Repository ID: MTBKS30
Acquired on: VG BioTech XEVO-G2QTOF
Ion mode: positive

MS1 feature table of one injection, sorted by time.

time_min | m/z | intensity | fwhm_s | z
13.49 | 276.899 | 1.3e2 | 8 | -
13.49 | 126.955 | 1.3e2 | 4 | -
13.49 | 178.942 | 1.2e2 | 11 | -
13.50 | 126.971 | 1.4e2 | 3 | -
13.50 | 148.975 | 1.3e2 | 5 | -
13.51 | 202.956 | 2.0e2 | 6 | -
13.51 | 89.937 | 1.9e2 | 6 | -
13.51 | 112.958 | 1.3e2 | 2 | -
13.52 | 131.972 | 1.4e2 | 8 | -
13.52 | 147.932 | 1.3e2 | 7 | -
13.55 | 187.961 | 2.4e2 | 9 | -
13.56 | 184.984 | 3.7e2 | 5 | -
13.56 | 182.963 | 2.1e2 | 13 | -
13.56 | 263.867 | 1.4e2 | 13 | -
13.57 | 171.988 | 1.4e2 | 3 | -
13.58 | 158.006 | 1.6e2 | 8 | -
13.59 | 159.960 | 3.2e2 | 4 | -
13.59 | 193.934 | 1.5e2 | 9 | -
13.59 | 89.507 | 1.4e2 | 5 | -
13.60 | 145.958 | 1.2e2 | 8 | -
13.61 | 154.970 | 1.6e2 | 3 | -
13.61 | 183.967 | 1.4e2 | 4 | -
13.61 | 143.964 | 2.9e2 | 8 | -
13.61 | 169.976 | 1.5e2 | 3 | -
13.62 | 171.993 | 2.0e2 | 5 | -
13.62 | 160.966 | 1.2e2 | 3 | -
13.62 | 180.987 | 1.2e2 | 9 | -
13.63 | 213.924 | 1.5e2 | 2 | -
13.64 | 186.978 | 1.7e2 | 7 | -
13.65 | 172.979 | 2.0e2 | 15 | -
13.65 | 100.931 | 2.6e2 | 11 | -
13.65 | 147.932 | 1.2e2 | 5 | -
13.68 | 145.925 | 2.8e2 | 6 | -
13.68 | 223.063 | 1.7e2 | 5 | -
13.68 | 140.993 | 1.6e2 | 5 | -
13.68 | 111.969 | 1.3e2 | 6 | -
13.69 | 154.966 | 2.9e2 | 28 | -
13.69 | 140.997 | 2.0e2 | 5 | -
13.70 | 241.878 | 1.7e2 | 6 | -
13.70 | 193.931 | 1.5e2 | 4 | -
13.71 | 119.943 | 1.8e2 | 2 | -
13.71 | 116.948 | 1.3e2 | 6 | -
13.71 | 171.151 | 1.2e2 | 3 | -
13.71 | 164.942 | 1.8e2 | 3 | -
13.71 | 158.001 | 1.6e2 | 3 | -
13.71 | 89.941 | 1.6e2 | 11 | -
13.72 | 156.964 | 2.4e2 | 8 | -
13.72 | 241.882 | 1.6e2 | 6 | -
13.73 | 136.950 | 3.8e2 | 8 | -
13.73 | 145.954 | 2.7e2 | 3 | -
13.74 | 178.947 | 1.7e2 | 3 | -
13.74 | 258.880 | 1.6e2 | 5 | -
13.74 | 154.988 | 1.4e2 | 8 | -
13.75 | 161.968 | 2.2e2 | 11 | -
13.75 | 148.977 | 1.3e2 | 5 | -
13.76 | 107.948 | 3.0e2 | 4 | -
13.76 | 169.974 | 1.5e2 | 6 | -
13.76 | 128.971 | 1.4e2 | 4 | -
13.77 | 182.965 | 1.8e2 | 10 | -
13.78 | 258.883 | 2.4e2 | 6 | -
13.78 | 131.930 | 1.6e2 | 8 | -
13.79 | 140.995 | 1.8e2 | 4 | -
13.79 | 116.948 | 1.6e2 | 4 | -
13.79 | 178.943 | 1.5e2 | 4 | -
13.79 | 287.885 | 1.4e2 | 5 | -
13.79 | 178.950 | 2.0e2 | 7 | -
13.79 | 263.864 | 1.6e2 | 5 | -
13.83 | 246.864 | 2.2e2 | 4 | -
13.83 | 143.955 | 3.8e2 | 4 | -
13.83 | 154.970 | 2.6e2 | 4 | -
13.84 | 125.963 | 1.3e2 | 2 | -
13.85 | 156.968 | 2.2e2 | 3 | -
13.85 | 141.941 | 1.3e2 | 3 | -
13.86 | 145.956 | 2.3e2 | 5 | -
13.86 | 164.951 | 2.1e2 | 6 | -
13.86 | 128.971 | 1.4e2 | 6 | -
13.86 | 264.872 | 1.3e2 | 4 | -
13.87 | 187.963 | 2.3e2 | 13 | -
13.87 | 182.961 | 2.2e2 | 6 | -
13.87 | 246.862 | 1.6e2 | 3 | -
13.87 | 133.948 | 1.5e2 | 10 | -
13.88 | 241.883 | 1.5e2 | 3 | -
13.88 | 184.991 | 1.5e2 | 5 | -
13.88 | 96.958 | 2.2e2 | 4 | -
13.89 | 161.968 | 2.0e2 | 4 | -
13.90 | 154.991 | 1.6e2 | 6 | -
13.90 | 186.979 | 1.4e2 | 3 | -
13.90 | 184.955 | 1.4e2 | 2 | -
13.91 | 263.866 | 1.8e2 | 2 | -
13.91 | 139.988 | 1.7e2 | 2 | -
13.91 | 172.980 | 1.5e2 | 2 | -
13.91 | 111.966 | 1.4e2 | 6 | -
13.94 | 161.971 | 2.9e2 | 6 | -
13.94 | 134.957 | 1.5e2 | 5 | -
13.97 | 258.881 | 1.8e2 | 7 | -
13.97 | 223.062 | 1.5e2 | 4 | -
13.97 | 246.861 | 1.5e2 | 6 | -
13.98 | 164.944 | 2.9e2 | 6 | -
13.99 | 100.932 | 2.9e2 | 5 | -
13.99 | 161.966 | 1.8e2 | 6 | -
